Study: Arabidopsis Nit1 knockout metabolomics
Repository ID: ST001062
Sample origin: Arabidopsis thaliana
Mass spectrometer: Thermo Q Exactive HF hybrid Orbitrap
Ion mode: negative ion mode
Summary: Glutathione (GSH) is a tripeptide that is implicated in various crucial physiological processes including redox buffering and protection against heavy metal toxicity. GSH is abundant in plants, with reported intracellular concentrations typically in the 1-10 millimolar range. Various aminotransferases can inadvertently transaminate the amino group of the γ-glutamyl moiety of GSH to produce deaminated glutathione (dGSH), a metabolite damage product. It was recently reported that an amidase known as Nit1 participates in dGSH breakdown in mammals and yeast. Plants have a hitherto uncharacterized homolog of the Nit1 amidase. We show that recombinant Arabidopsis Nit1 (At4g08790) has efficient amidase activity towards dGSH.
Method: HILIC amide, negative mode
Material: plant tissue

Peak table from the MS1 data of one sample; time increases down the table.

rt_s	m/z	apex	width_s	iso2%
88	142.998	2.9e6	4	1
88	173.008	2.5e6	4	1
88	277.123	1.5e6	3	4
88	116.927	7.0e5	10	-
88	99.008	6.8e5	4	-
88	251.992	5.2e5	3	33
88	112.987	4.7e5	4	-
88	216.015	4.2e5	3	-
88	279.011	2.9e5	4	-
89	100.932	2.9e6	12	-
89	239.031	1.4e6	3	-
89	313.100	9.5e5	3	35
89	115.920	7.0e5	13	-
89	340.118	6.7e5	3	-
89	302.027	3.3e5	3	-
89	134.894	2.5e5	12	-
89	144.922	9.0e5	13	-
89	113.023	7.0e5	4	-
89	101.933	3.7e5	4	-
89	255.822	2.9e5	13	-
90	329.052	3.7e5	3	-
91	126.952	4.3e5	3	-
91	138.055	3.6e5	5	-
91	257.819	2.8e5	13	-
91	224.953	3.3e5	4	-
92	178.036	3.4e6	3	9
92	741.473	9.1e5	13	-
92	173.081	6.1e5	6	-
92	112.985	5.3e5	3	-
92	208.985	4.8e5	14	-
92	165.018	3.8e5	7	-
93	128.034	2.0e6	39	-
93	137.023	1.4e6	5	-
93	144.044	8.8e5	3	-
93	99.044	8.3e5	3	-
93	143.034	5.7e5	3	-
94	83.024	5.1e5	2	-
94	114.019	2.6e5	2	-
94	139.050	1.2e6	2	2
94	173.020	7.9e5	3	-
94	145.050	7.2e5	2	-
94	210.008	4.8e5	4	13
95	82.953	2.3e6	7	-
95	71.013	5.5e5	4	-
95	112.985	4.6e5	8	-
95	151.039	2.7e5	6	-
95	61.987	2.9e6	4	-
95	161.045	1.2e6	3	-
95	197.022	4.6e5	3	26
95	72.992	3.9e5	2	-
96	164.020	5.7e5	2	-
97	72.992	7.9e5	4	-
97	100.003	5.5e5	3	-
97	205.035	9.8e5	15	-
98	82.953	3.5e6	6	-
98	184.061	3.2e6	4	-
98	84.950	1.4e6	7	-
98	83.024	9.0e5	5	24
98	226.003	8.3e5	3	15
98	401.124	5.4e5	6	-
98	186.113	5.3e5	21	-
98	315.030	4.6e5	3	-
98	235.997	4.4e5	9	33
98	89.023	3.5e5	15	-
98	71.013	6.9e5	8	-
98	283.982	3.1e5	5	-
100	124.039	2.9e5	6	-
100	285.019	2.7e5	4	-
100	136.862	2.3e6	3	-
100	98.906	7.4e5	2	-
100	180.923	7.1e5	2	-
100	232.764	7.0e5	2	-
100	169.833	6.7e5	3	-
100	234.761	4.7e5	2	-
100	155.873	4.7e5	4	-
100	182.921	4.5e5	2	-
100	230.766	4.3e5	2	-
100	108.934	3.5e5	2	-
100	138.859	3.3e5	3	-
100	223.798	2.5e5	2	-
101	196.025	9.3e5	3	-
101	167.836	6.3e5	3	-
101	73.028	5.6e5	3	-
101	171.831	3.4e5	3	-
101	157.871	2.6e5	3	-
101	159.065	1.4e6	3	-
101	83.024	4.5e5	3	-
102	115.003	3.6e6	14	-
102	61.987	3.1e6	6	-
102	175.024	2.2e6	7	-
102	155.034	4.6e5	14	-
103	137.035	2.6e6	5	-
103	267.028	9.8e5	5	30
103	93.045	4.1e5	4	-
103	294.047	3.4e5	5	-
103	152.034	2.9e5	9	-
103	61.987	4.0e6	1	-
103	197.807	8.6e5	17	-
103	195.810	6.6e5	29	-
103	211.988	4.6e5	4	-
103	199.804	4.2e5	16	-
103	165.030	4.0e5	3	-
103	288.055	3.7e5	4	-
104	207.051	1.6e6	4	2
104	112.985	5.0e5	8	-
104	103.039	4.0e5	4	-
104	134.894	2.4e5	15	-
104	116.927	5.5e5	21	-
104	197.022	4.2e5	13	-
104	179.055	3.0e5	9	-
105	61.987	3.5e6	3	-
105	147.029	9.3e5	8	-
105	297.138	8.6e5	9	5
105	71.013	6.5e5	5	-
105	101.023	4.2e5	5	-
105	171.011	4.1e5	8	-
105	187.061	2.5e5	4	-
105	320.078	8.7e5	5	-
105	260.057	4.6e5	5	-
105	383.074	2.8e5	5	-
105	356.055	2.7e5	5	29
106	103.039	1.6e6	3	-
107	389.125	4.1e5	5	-
107	279.051	2.6e5	5	-
108	142.998	3.5e5	8	-
108	115.920	5.0e5	15	-
109	99.008	5.2e5	4	-
109	323.135	3.3e5	4	-
109	257.819	4.0e5	15	-
109	171.065	3.2e5	4	-
110	132.867	8.1e5	4	-
110	142.998	4.5e5	8	-
110	237.061	2.7e6	12	2
110	227.033	2.2e6	11	32
110	111.008	5.2e5	4	-
111	159.029	1.4e6	7	-
111	191.055	1.4e6	8	-
111	223.036	1.1e6	6	2
111	208.985	5.3e5	15	-
111	162.838	5.2e5	15	-
111	255.822	4.5e5	15	-
111	127.003	4.1e5	29	-
111	241.072	2.5e5	6	-
112	99.008	6.0e5	7	-
112	160.841	5.2e5	15	-
113	112.985	5.0e5	5	-
113	101.023	3.8e5	6	-
113	175.024	2.2e6	6	1
113	165.018	8.4e5	7	-
113	161.045	7.7e5	10	-
113	111.008	5.2e5	5	-
113	141.018	3.9e5	8	-
113	89.023	3.5e5	17	-
113	166.050	3.2e5	11	-
113	551.178	2.7e5	6	-
113	110.957	2.5e5	5	-
113	121.028	2.5e5	10	-
114	110.975	1.6e6	4	-
114	132.867	1.4e6	4	-
115	183.006	3.1e6	3	33
115	147.029	3.6e6	4	1
115	299.090	4.2e5	3	31
116	193.035	3.4e6	7	2
116	415.198	7.1e5	4	-
116	591.173	3.1e5	9	-
116	187.860	6.7e5	2	-
116	189.857	3.9e5	2	-
117	146.965	3.0e6	2	-
117	162.939	1.2e6	2	-
117	309.119	2.3e6	4	3
117	214.880	1.5e6	4	-
117	432.188	5.6e5	3	-
117	216.877	4.9e5	3	-
118	324.057	2.6e5	7	-
118	326.109	2.4e6	4	-
118	294.047	8.2e5	6	-
118	221.874	4.2e5	6	-
118	248.922	3.9e5	11	-
118	223.872	2.8e5	5	-
120	364.115	2.4e6	4	-
120	210.025	1.9e6	8	-
120	301.120	1.2e6	5	-
120	236.005	6.1e5	17	-
120	134.894	3.5e5	7	-
120	327.113	3.0e5	4	-
120	129.018	1.6e6	5	-
122	100.932	9.8e5	3	-
122	279.051	3.5e5	5	-
122	852.259	1.7e6	6	15
122	460.074	3.3e5	4	-
123	145.050	1.1e6	2	-
123	463.146	2.0e6	5	-
123	360.094	9.2e5	5	-
125	151.006	4.7e5	3	-
125	124.983	5.4e5	6	-
126	155.873	3.1e5	17	-
126	62.398	2.9e5	3	-
126	61.398	2.6e5	3	-
127	432.188	3.5e6	6	-
127	362.073	9.8e5	5	-
127	345.022	2.8e5	3	-
128	132.867	3.8e5	2	-
128	61.395	7.0e5	5	-
129	239.092	6.1e5	3	-
129	415.100	3.4e6	5	-
129	430.172	1.4e6	5	-
129	446.167	3.8e5	4	-
129	242.899	3.1e5	2	-
131	210.025	9.6e5	7	-
131	306.010	3.1e5	4	-
132	431.192	2.2e6	5	-
132	147.029	1.8e6	9	-
132	329.088	9.2e5	4	-
132	61.395	8.1e5	4	-
132	112.045	8.0e5	5	-
132	112.048	3.8e5	5	-
133	256.043	2.8e5	2	-
133	89.023	6.4e5	4	-
133	383.073	3.4e5	5	-
133	415.198	3.3e5	5	-
134	248.894	2.3e6	18	-
134	188.903	1.9e6	6	-
134	161.884	1.2e6	16	-
134	110.975	5.6e5	6	-
134	186.905	4.1e6	6	-
134	159.886	2.4e6	5	-
134	250.892	1.1e6	6	-
134	61.396	6.9e5	3	-
134	359.078	1.4e6	5	-
134	163.881	3.9e5	2	-
134	182.892	3.1e5	2	-
134	99.008	2.4e5	9	-
135	62.398	6.5e5	2	-
135	254.015	6.2e5	4	-
135	191.019	4.4e5	8	-
135	587.246	3.5e5	6	-
136	508.110	7.2e5	4	-
136	61.580	6.9e5	3	-
137	62.398	5.4e5	3	-
137	420.152	3.3e6	4	-
137	61.398	8.8e5	5	-
137	410.167	6.3e5	6	-
138	174.040	3.4e6	8	-
138	448.110	2.0e6	11	-
138	237.036	1.8e6	8	-
138	87.007	1.5e6	9	-
138	84.008	8.7e5	8	-
138	446.167	7.5e5	4	-
138	326.110	7.3e5	5	-
138	175.024	5.9e5	6	-
138	61.580	6.0e5	5	-
140	61.581	4.3e5	3	-
142	61.399	7.6e5	4	-
142	412.083	4.2e5	3	-
143	304.079	3.8e6	5	-
143	162.913	5.6e5	6	-
143	442.093	4.8e5	1	-
143	449.114	4.4e5	5	-
144	61.400	8.8e5	2	-
144	424.137	6.3e5	5	-
145	62.250	7.3e5	8	-
145	103.919	5.5e5	2	-
145	286.897	4.9e5	2	-
146	61.726	8.4e5	3	-
147	241.911	9.3e5	3	-
149	191.019	4.4e5	5	-
149	481.140	6.6e5	6	-
150	62.584	9.1e5	3	-
150	62.397	1.0e6	2	-
150	61.398	9.5e5	5	-
151	480.136	4.1e6	6	-
151	263.016	1.7e6	10	-
151	175.024	1.4e6	4	-
151	61.580	1.0e6	2	-
151	200.020	6.9e5	2	-
151	432.155	6.0e5	3	-
151	162.913	5.5e5	8	-
151	430.172	4.9e5	4	-
151	247.892	4.4e5	4	-
151	164.937	2.7e5	6	-
151	182.045	1.2e6	6	-
151	103.919	8.4e5	7	-
151	359.078	2.7e5	6	-
152	347.082	6.4e5	5	-
152	429.064	5.2e5	4	-
152	506.152	2.8e5	3	-
152	236.004	2.4e5	4	-
152	62.387	2.7e5	3	-
153	346.078	3.4e6	5	-
153	62.587	1.4e6	6	-
153	116.927	6.2e5	7	-
153	61.590	2.4e5	6	-
154	425.069	4.0e6	9	-
154	415.100	8.1e5	3	-
154	110.975	5.6e5	3	-
154	61.395	1.6e6	6	-
154	62.588	1.5e6	4	-
154	447.130	6.6e5	2	-
154	173.008	5.1e5	3	-
155	304.079	2.3e6	6	-
155	336.058	1.6e6	4	-
155	420.151	9.5e5	5	-
155	446.167	2.9e5	3	-
156	195.052	1.9e6	6	-
156	241.892	3.1e5	20	-
157	432.188	2.0e6	7	-
158	61.396	1.3e6	6	-
159	131.034	3.0e5	3	-
161	61.580	1.2e6	5	-
161	62.397	1.2e6	4	-
162	446.167	1.1e6	4	-
162	161.884	2.4e5	5	-
162	61.398	1.5e6	3	-
163	254.016	5.2e5	4	-
163	241.911	2.4e6	4	-
163	362.073	2.0e6	10	-
163	265.912	1.1e6	6	-
163	303.887	8.0e5	2	-
163	282.902	6.6e5	8	-
163	116.927	5.4e5	5	-
163	149.912	3.2e5	22	-
164	322.078	2.8e5	4	-
164	241.892	3.1e5	7	-
164	305.088	2.5e5	3	-
166	396.105	1.7e6	4	-
166	61.399	1.1e6	2	-
167	61.399	9.7e5	3	-
169	324.057	2.3e6	11	-
170	124.983	2.1e6	29	-
170	62.250	1.1e6	4	-
171	415.049	3.6e6	5	-
171	336.057	1.2e6	4	-
171	61.726	1.1e6	4	-
171	103.919	8.5e5	4	-
171	352.053	5.5e5	2	-
171	193.910	2.5e5	4	-
173	286.897	2.9e5	6	-
175	241.892	3.5e5	6	-
176	269.907	2.0e6	6	-
176	345.046	1.3e6	5	-
176	112.030	1.1e6	7	-
176	290.063	8.4e5	3	-
176	386.118	7.7e5	6	-
177	408.042	7.0e5	6	-
177	116.927	3.4e5	18	-
177	450.199	3.7e6	9	-
177	385.114	3.2e6	7	-
177	112.027	1.8e6	7	-
178	61.396	1.5e6	3	-
179	62.587	1.9e6	6	-
179	451.118	1.1e6	6	-
179	451.202	8.6e5	5	-
179	241.892	3.6e5	8	-
181	287.041	3.0e5	4	-
181	263.016	1.0e6	8	-
181	248.894	6.0e5	3	-
182	425.069	2.1e6	2	-
182	290.063	7.5e5	3	-
182	582.184	7.5e5	4	-
182	265.912	1.1e6	9	-
182	195.052	8.6e5	3	-
183	200.020	2.7e5	3	-
183	164.937	2.4e5	5	-
184	128.034	2.4e6	25	-
184	62.587	2.0e6	6	-
184	239.904	1.2e6	10	-
185	115.920	2.8e5	6	-
186	193.910	3.4e5	13	-
187	182.045	6.9e5	2	-
187	240.036	1.4e6	8	-
188	61.590	3.4e5	2	-
189	62.388	3.3e5	9	-
190	211.024	2.5e6	6	-
190	263.016	8.6e5	6	-
190	100.932	6.8e5	3	-
190	247.892	3.6e5	9	-
191	254.015	2.9e5	3	-
192	241.911	3.9e6	2	-
192	186.905	1.4e6	2	-
192	197.906	1.2e6	3	-
192	282.902	1.1e6	3	-
192	116.927	3.8e5	6	-
192	464.177	3.7e5	3	-
192	164.937	2.7e5	7	-
192	415.049	2.6e6	2	-
192	269.907	1.8e6	3	-
192	470.130	6.1e5	4	-
192	385.114	3.2e5	6	-
193	62.587	2.2e6	10	-
193	61.395	2.0e6	2	-
195	62.388	3.7e5	13	-
195	61.590	3.6e5	5	-
196	61.395	2.2e6	10	-
197	451.202	6.9e5	4	-
197	269.907	1.6e6	6	-
197	230.013	1.5e6	5	-
197	164.937	3.4e5	5	-
198	450.199	3.1e6	9	-
198	239.904	1.2e6	6	-
200	115.920	3.1e5	4	-
